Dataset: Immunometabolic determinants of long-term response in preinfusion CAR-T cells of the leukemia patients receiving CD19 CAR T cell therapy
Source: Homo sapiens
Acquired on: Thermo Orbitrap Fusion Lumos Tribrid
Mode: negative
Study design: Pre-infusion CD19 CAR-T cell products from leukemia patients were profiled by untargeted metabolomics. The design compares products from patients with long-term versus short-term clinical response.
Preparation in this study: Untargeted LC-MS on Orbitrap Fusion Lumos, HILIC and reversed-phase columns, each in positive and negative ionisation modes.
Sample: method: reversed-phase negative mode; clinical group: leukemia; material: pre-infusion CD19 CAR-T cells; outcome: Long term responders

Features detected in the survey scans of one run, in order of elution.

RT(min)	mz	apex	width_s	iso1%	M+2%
10.70	490.9962	1.9e5	15	-	-
10.70	597.0191	1.8e5	32	-	-
10.70	555.0085	1.8e5	31	-	-
10.70	201.3521	1.8e5	2	-	-
10.70	601.0309	1.6e5	26	-	-
10.70	629.0253	1.4e5	13	-	-
10.70	583.0030	1.4e5	14	-	-
10.70	615.0096	1.4e5	19	-	-
10.70	518.9905	1.3e5	15	-	-
10.70	611.0349	1.2e5	23	-	-
10.70	571.0035	1.1e5	10	-	-
10.70	366.9836	1.0e5	15	-	-
10.70	402.9839	1.0e5	32	-	-
10.70	613.0129	9.9e4	10	-	-
10.70	526.9969	9.5e4	16	-	-
10.70	575.0162	9.4e4	22	-	-
10.70	830.5930	9.4e4	3	-	-
10.70	722.5153	9.1e4	5	-	-
10.70	617.0261	9.0e4	10	-	-
10.70	609.0186	8.5e4	32	-	-
10.70	224.9963	8.1e4	28	-	-
10.70	647.0520	7.9e4	4	-	-
10.70	648.9152	7.9e4	6	-	-
10.70	543.0288	7.9e4	12	-	-
10.70	697.0479	7.8e4	28	-	-
10.70	715.0397	7.7e4	13	-	-
10.70	368.9799	7.6e4	28	-	-
10.70	494.9906	7.3e4	21	-	-
10.70	701.0251	7.1e4	10	-	-
10.70	369.0364	7.1e4	38	-	-
10.70	258.9818	6.6e4	32	-	-
10.70	539.0348	6.6e4	3	-	-
10.70	391.0203	6.5e4	9	-	-
10.70	563.0349	6.5e4	13	-	-
10.70	253.0106	6.4e4	60	-	-
10.70	356.9804	6.4e4	19	-	-
10.70	457.0309	6.2e4	20	-	-
10.70	330.9829	6.1e4	40	-	-
10.70	663.0114	6.1e4	4	-	-
10.70	270.9816	5.8e4	33	-	-
10.70	483.0276	5.8e4	42	-	-
10.70	707.0525	5.7e4	3	-	-
10.70	571.0225	5.5e4	12	-	-
10.70	343.0203	5.2e4	59	-	-
10.70	349.0298	4.6e4	5	-	-
10.70	319.0200	4.5e4	3	-	-
10.71	281.0040	6.5e4	34	-	-
10.72	639.0303	5.3e4	12	-	-
10.72	697.0122	4.8e4	9	-	-
10.72	625.0128	6.4e4	42	-	-
10.74	599.0150	6.2e4	27	-	-
10.74	261.0161	4.5e4	6	-	-
10.74	306.9835	4.3e4	3	-	-
10.76	649.0332	4.3e4	4	-	-
10.77	633.0369	1.1e5	14	-	-
10.77	627.0089	4.7e4	5	-	-
10.78	202.1058	2.0e5	4	-	-
10.78	808.3127	1.4e5	4	-	-
10.78	591.0289	4.8e4	7	-	-
10.79	187.9422	4.4e4	6	-	-
10.80	201.9993	1.8e5	5	-	-
10.80	202.0336	1.7e5	6	-	-
10.80	808.2861	1.3e5	17	-	-
10.81	311.1690	2.2e5	3	-	-
10.82	851.5939	4.7e4	7	-	-
10.85	202.0550	2.6e5	5	-	-
10.89	202.4726	1.3e5	4	-	-
10.90	136.8920	2.8e5	4	-	-
10.90	224.9967	5.7e4	22	-	-
10.91	202.0466	1.5e5	7	-	-
10.91	661.0310	1.0e5	5	-	-
10.91	135.8950	9.8e4	4	-	-
10.91	202.1088	9.5e4	7	-	-
10.91	637.0115	9.3e4	6	-	-
10.91	603.0099	8.8e4	7	-	-
10.91	665.0428	7.2e4	38	-	-
10.91	649.0332	5.8e4	14	-	-
10.91	393.1725	5.7e4	8	-	-
10.91	573.0197	5.6e4	22	-	-
10.91	747.0444	5.6e4	5	-	-
10.91	445.0311	5.0e4	8	-	-
10.91	689.0270	4.8e4	6	-	-
10.91	536.9993	4.7e4	6	-	-
10.91	621.0006	4.7e4	4	-	-
10.91	757.0470	4.6e4	3	-	-
10.92	587.0148	1.9e5	7	-	-
10.92	499.0033	1.7e5	7	-	-
10.92	475.0022	1.5e5	6	-	-
10.92	550.9967	1.5e5	7	-	-
10.92	114.9343	1.4e5	65	-	-
10.92	424.9870	1.4e5	7	-	-
10.92	400.9864	1.4e5	3	-	-
10.92	553.0131	1.4e5	7	-	-
10.92	516.9941	1.3e5	11	-	-
10.92	619.0210	1.2e5	17	-	-
10.92	484.9876	1.1e5	9	-	-
10.92	563.0164	1.1e5	7	-	-
10.92	486.9840	9.8e4	10	-	-
10.92	560.9997	9.8e4	4	-	-
10.92	502.9962	9.7e4	4	-	-
10.92	528.9936	9.6e4	6	-	-
10.92	693.0369	9.2e4	9	-	-
10.92	562.9959	9.2e4	7	-	-
10.92	567.0086	8.9e4	7	-	-
10.92	585.0192	8.7e4	18	-	-
10.92	414.9839	8.4e4	4	-	-
10.92	392.9809	7.9e4	26	-	-
10.92	595.0230	7.8e4	9	-	-
10.92	476.9808	7.3e4	4	-	-
10.92	462.9842	7.1e4	7	-	-
10.92	394.9783	6.9e4	6	-	-
10.92	627.0299	6.8e4	8	-	-
10.92	577.0322	6.8e4	5	-	-
10.92	599.0356	6.7e4	12	-	-
10.92	595.0023	6.3e4	22	-	-
10.92	675.0471	6.3e4	21	-	-
10.92	725.0435	6.2e4	51	-	-
10.92	627.0079	5.7e4	15	-	-
10.92	404.9807	5.7e4	33	-	-
10.92	344.9810	5.7e4	7	-	-
10.92	454.9777	5.3e4	29	-	-
10.92	591.0288	5.3e4	11	-	-
10.92	709.0339	5.2e4	10	-	-
10.92	645.0208	5.2e4	8	-	-
10.92	552.9927	5.1e4	3	-	-
10.92	591.0100	5.1e4	9	-	-
10.92	549.0385	4.9e4	26	-	-
10.92	584.9987	4.9e4	8	-	-
10.92	187.9422	4.4e4	5	-	-
10.92	270.9817	4.4e4	7	-	-
10.92	296.9807	4.4e4	11	-	-
10.92	579.0089	4.3e4	21	-	-
10.93	599.0154	5.3e4	5	-	-
10.93	282.9819	4.5e4	10	-	-
10.93	589.0129	4.3e4	6	-	-
10.94	679.0221	7.6e4	18	-	-
10.95	201.6863	2.6e5	7	-	-
10.96	286.9962	4.9e4	12	-	-
10.97	657.0204	6.6e4	6	-	-
10.97	533.0247	4.9e4	9	-	-
10.97	379.0208	4.5e4	14	-	-
10.98	202.1208	7.4e4	3	-	-
10.99	202.0000	1.4e5	6	-	-
10.99	202.0343	8.8e4	9	-	-
10.99	551.0154	5.1e4	11	-	-
11.01	808.3127	1.7e5	8	-	-
11.02	689.0268	4.4e4	5	-	-
11.02	568.9870	4.2e4	15	-	-
11.03	202.4724	2.5e5	3	-	-
11.03	196.9861	4.6e4	6	-	-
11.05	201.6866	2.1e5	4	-	-
11.05	202.0427	1.8e5	7	-	-
11.05	201.9085	6.3e4	12	-	-
11.06	552.9926	5.1e4	9	-	-
11.06	598.9966	4.5e4	5	-	-
11.07	202.1024	3.0e5	9	-	-
11.07	202.1118	1.5e5	6	-	-
11.07	202.1288	7.8e4	3	-	-
11.07	202.1579	4.3e4	5	-	-
11.11	599.0158	5.1e4	3	-	-
11.11	610.9961	4.5e4	6	-	-
11.12	202.1057	1.9e5	6	-	-
11.12	202.0485	1.8e5	3	-	-
11.12	199.0219	5.6e4	4	-	-
11.12	532.9868	5.6e4	6	-	-
11.12	129.0197	5.3e4	37	-	-
11.12	639.0299	4.4e4	7	-	-
11.15	258.9816	4.2e4	7	-	-
11.16	202.0447	1.7e5	5	-	-
11.16	808.2858	9.9e4	9	-	-
11.16	807.0464	5.8e4	11	-	-
11.16	775.0394	4.9e4	32	-	-
11.17	201.6863	2.6e5	5	-	-
11.17	202.1140	1.7e5	5	-	-
11.17	651.0272	1.3e5	5	-	-
11.17	201.9994	1.3e5	4	-	-
11.17	669.0183	1.1e5	3	-	-
11.17	711.0277	9.3e4	22	-	-
11.17	567.0089	9.1e4	12	-	-
11.17	633.0006	9.0e4	4	-	-
11.17	593.0069	8.9e4	8	-	-
11.17	701.0239	7.9e4	8	-	-
11.17	607.0230	7.5e4	8	-	-
11.17	521.0248	7.2e4	20	-	-
11.17	589.0132	6.9e4	4	-	-
11.17	542.9904	6.5e4	18	-	-
11.17	551.0155	6.4e4	9	-	-
11.17	699.0286	6.2e4	7	-	-
11.17	697.0470	6.0e4	3	-	-
11.17	627.0085	6.0e4	5	-	-
11.17	230.9894	5.6e4	5	-	-
11.17	591.0094	5.6e4	6	-	-
11.17	377.0239	5.5e4	14	-	-
11.17	571.0228	5.1e4	15	-	-
11.17	344.9810	5.1e4	5	-	-
11.17	797.0433	5.1e4	7	-	-
11.17	584.9989	4.8e4	6	-	-
11.17	473.0250	4.8e4	12	-	-
11.17	440.9806	4.7e4	7	-	-
11.17	564.9927	4.7e4	8	-	-
